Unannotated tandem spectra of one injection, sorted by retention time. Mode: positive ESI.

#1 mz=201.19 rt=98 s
peak	m/z (Th)	RelativeIntensity
1	132.11	100
2	116.09	41
3	160.13	29
4	150.13	20
5	114.08	18
6	178.16	8
7	142.10	6
8	134.12	5
9	57.00	5
10	156.13	5
11	73.01	4

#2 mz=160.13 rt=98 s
peak	m/z (Th)	RelativeIntensity
1	132.10	100
2	114.08	89
3	57.00	41
4	73.01	30
5	91.04	28
6	116.09	20
7	150.13	18
8	142.10	8
9	60.10	8
10	160.13	7
11	160.23	6
12	89.06	5
13	146.86	5
14	146.85	4
15	119.06	4

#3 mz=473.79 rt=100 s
peak	m/z (Th)	RelativeIntensity
1	473.79	100
2	173.54	32
3	200.26	20
4	473.82	7
5	78.67	4
6	406.69	4
7	267.38	4
8	97.54	4
9	142.26	4
10	265.09	4
11	300.41	4
12	311.56	4
13	67.66	4
14	79.49	3

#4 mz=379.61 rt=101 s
peak	m/z (Th)	RelativeIntensity
1	250.33	100
2	232.31	83
3	251.34	16
4	233.31	13
5	71.16	7
6	105.14	5
7	204.28	5

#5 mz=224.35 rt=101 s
peak	m/z (Th)	RelativeIntensity
1	114.08	100
2	142.10	55
3	160.13	24
4	224.35	19
5	132.11	17
6	93.16	11
7	98.07	8
8	57.00	8
9	165.22	8
10	73.01	5
11	121.18	5

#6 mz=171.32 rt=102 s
peak	m/z (Th)	RelativeIntensity
1	171.32	100
2	72.12	77
3	89.16	52
4	55.11	27
5	83.17	22
6	149.12	19
7	126.09	11
8	131.10	8
9	72.00	6
10	108.06	5
11	115.09	4
12	57.13	4

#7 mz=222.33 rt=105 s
peak	m/z (Th)	RelativeIntensity
1	112.08	100
2	222.33	74
3	158.13	56
4	130.11	51
5	119.17	34
6	58.12	33
7	178.30	28
8	140.10	26
9	91.14	22
10	135.18	21
11	173.55	16
12	163.20	15
13	113.08	12
14	71.01	11
15	159.13	10
16	118.16	8
17	149.21	7
18	222.41	7

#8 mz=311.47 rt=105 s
peak	m/z (Th)	RelativeIntensity
1	161.26	100
2	135.18	93
3	311.47	91
4	209.32	54
5	237.35	49
6	173.54	21
7	270.55	13
8	293.46	10
9	311.49	10
10	177.23	9
11	255.38	7
12	311.60	7
13	146.85	6
14	97.22	6
15	157.51	6
16	127.01	6
17	91.33	6
18	142.38	6

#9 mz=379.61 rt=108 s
peak	m/z (Th)	RelativeIntensity
1	250.33	100
2	232.31	82
3	251.34	17
4	233.31	11
5	71.16	6
6	105.14	6

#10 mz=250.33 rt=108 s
peak	m/z (Th)	RelativeIntensity
1	232.31	100
2	204.28	37
3	250.33	31
4	105.14	28
5	124.10	12
6	177.25	10
7	168.13	10
8	209.15	9
9	186.11	7
10	203.27	7
11	222.31	7
12	173.54	5
13	99.08	5
14	204.14	5

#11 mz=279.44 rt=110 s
peak	m/z (Th)	RelativeIntensity
1	279.37	100
2	149.17	44
3	219.27	42
4	279.49	8
5	173.55	6
6	220.28	5
7	57.13	4
8	167.26	3
9	166.25	3
10	279.51	2
11	201.25	2

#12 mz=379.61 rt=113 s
peak	m/z (Th)	RelativeIntensity
1	250.33	100
2	232.31	81
3	251.34	16
4	233.31	11
5	71.16	6
6	173.54	4

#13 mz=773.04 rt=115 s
peak	m/z (Th)	RelativeIntensity
1	173.54	100
2	239.33	62
3	225.27	31
4	295.40	23
5	299.36	17
6	369.49	14
7	167.22	12
8	296.40	11
9	300.36	10
10	245.04	10
11	746.44	9
12	493.37	9
13	382.25	9
14	294.32	9
15	357.95	8
16	248.76	8
17	334.72	8
18	222.21	8

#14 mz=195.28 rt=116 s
peak	m/z (Th)	RelativeIntensity
1	195.28	100
2	138.20	65
3	114.08	43
4	89.15	34
5	132.11	31
6	73.01	24
7	91.04	14
8	113.08	10
9	110.18	9
10	133.22	8
11	195.32	7
12	173.55	6
13	72.01	5
14	110.07	5
15	131.11	4
16	69.11	4
17	155.14	4
18	173.54	3

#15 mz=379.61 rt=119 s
peak	m/z (Th)	RelativeIntensity
1	251.34	100
2	233.31	77
3	250.33	62
4	232.31	42
5	173.54	19
6	71.16	10
7	252.34	10
8	105.14	7
9	173.55	7
10	234.31	6
11	205.29	5
12	307.16	5
13	276.97	4
14	133.22	4
15	85.73	4

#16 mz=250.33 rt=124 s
peak	m/z (Th)	RelativeIntensity
1	232.31	100
2	204.28	44
3	250.33	42
4	105.14	29
5	173.54	19
6	204.14	15
7	227.18	14
8	177.25	9
9	203.27	9
10	186.16	8
11	222.31	8
12	99.08	6
13	124.10	6
14	168.13	5
15	95.14	5

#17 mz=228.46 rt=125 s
peak	m/z (Th)	RelativeIntensity
1	228.46	100
2	120.09	35
3	182.13	34
4	164.10	23
5	164.13	22
6	115.09	22
7	126.14	21
8	119.09	21
9	173.54	17
10	55.99	16
11	114.08	11
12	187.14	11
13	160.13	11
14	228.26	11
15	92.05	9
16	143.13	9
17	95.18	8
18	205.17	8

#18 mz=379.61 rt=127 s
peak	m/z (Th)	RelativeIntensity
1	250.33	100
2	232.31	75
3	251.34	16
4	233.31	11
5	71.16	6
6	105.14	6

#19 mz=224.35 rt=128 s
peak	m/z (Th)	RelativeIntensity
1	114.08	100
2	142.10	57
3	224.35	27
4	160.13	26
5	132.11	16
6	93.16	15
7	165.22	10
8	98.07	8
9	57.00	8
10	121.18	6
11	73.01	5
12	79.13	5

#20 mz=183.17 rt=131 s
peak	m/z (Th)	RelativeIntensity
1	85.04	100
2	118.10	53
3	117.09	39
4	121.08	22
5	103.07	20
6	144.14	14
7	173.54	14
8	121.10	10
9	126.11	8
10	149.24	8
11	79.13	6
12	121.22	6
13	93.16	6
14	85.88	6
15	144.12	6
16	53.27	5
17	136.94	5
18	62.04	5

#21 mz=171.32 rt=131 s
peak	m/z (Th)	RelativeIntensity
1	171.32	100
2	72.12	88
3	89.16	60
4	55.11	26
5	131.10	21
6	83.17	16
7	108.06	13
8	149.12	10
9	90.03	8
10	126.09	7
11	72.00	6
12	57.13	6
13	129.08	4

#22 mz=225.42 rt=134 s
peak	m/z (Th)	RelativeIntensity
1	118.10	100
2	114.08	80
3	225.42	58
4	225.35	54
5	162.13	52
6	142.10	42
7	85.04	37
8	117.09	31
9	115.08	21
10	160.13	20
11	144.10	20
12	162.17	20
13	144.14	19
14	93.16	17
15	94.17	17
16	132.10	16
17	100.07	15
18	166.22	15

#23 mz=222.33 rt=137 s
peak	m/z (Th)	RelativeIntensity
1	222.33	100
2	112.08	79
3	158.13	50
4	58.12	49
5	130.11	47
6	119.17	40
7	178.30	36
8	140.10	33
9	135.18	31
10	91.14	26
11	173.54	25
12	163.20	21
13	118.16	14
14	113.08	13
15	159.13	9
16	55.00	8
17	89.04	8
18	222.41	7

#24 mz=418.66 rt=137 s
peak	m/z (Th)	RelativeIntensity
1	149.17	100
2	71.16	45
3	201.31	42
4	401.61	35
5	85.19	26
6	129.18	23
7	111.15	19
8	147.21	11
9	173.55	7
10	329.49	6
11	202.32	6
12	183.28	6
13	402.62	5
14	77.40	5
15	80.18	4
16	194.70	4
17	106.66	4
18	378.66	4

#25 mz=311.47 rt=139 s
peak	m/z (Th)	RelativeIntensity
1	311.47	100
2	161.26	97
3	135.18	80
4	209.32	46
5	237.35	44
6	173.54	18
7	270.55	17
8	177.23	16
9	311.49	11
10	311.53	7
11	81.15	6
12	241.34	6
13	114.86	5
14	250.48	5
15	273.57	5
16	120.64	5
17	132.09	5
18	174.02	5

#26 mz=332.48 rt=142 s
peak	m/z (Th)	RelativeIntensity
1	149.21	100
2	173.54	19
3	332.54	13
4	105.14	11
5	173.55	10
6	287.16	9
7	268.16	7
8	189.11	6
9	309.21	6
10	99.08	6
11	310.20	5
12	88.53	4
13	291.20	4
14	130.54	4
15	141.60	4

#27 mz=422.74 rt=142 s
peak	m/z (Th)	RelativeIntensity
1	149.17	100
2	71.16	18
3	173.54	17
4	167.20	13
5	127.24	10
6	89.18	5
7	153.28	5
8	157.29	4
9	399.22	4
10	180.14	4

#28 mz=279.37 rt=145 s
peak	m/z (Th)	RelativeIntensity
1	279.37	100
2	219.27	45
3	149.17	26
4	279.49	5
5	57.13	3
6	173.54	3
7	167.26	2

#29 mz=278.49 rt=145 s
peak	m/z (Th)	RelativeIntensity
1	278.49	100
2	219.27	100
3	166.25	85
4	149.17	64
5	151.21	41
6	201.25	36
7	214.13	33
8	170.10	16
9	173.54	9
10	237.17	5

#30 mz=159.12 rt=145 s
peak	m/z (Th)	RelativeIntensity
1	132.10	100
2	114.08	62
3	73.01	40
4	150.13	36
5	57.00	22
6	91.04	15
7	155.14	7
8	60.10	6
9	136.58	5
10	80.50	5
11	140.97	5
12	137.73	5
13	80.88	5
14	102.73	4
15	134.16	4
16	75.29	4

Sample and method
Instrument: Orbitrap ID-X
Method: Orbitrap ID-X, positive mode, MS2
Run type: blank
Study: DOM Interlab-LCMS 2021 - lab13
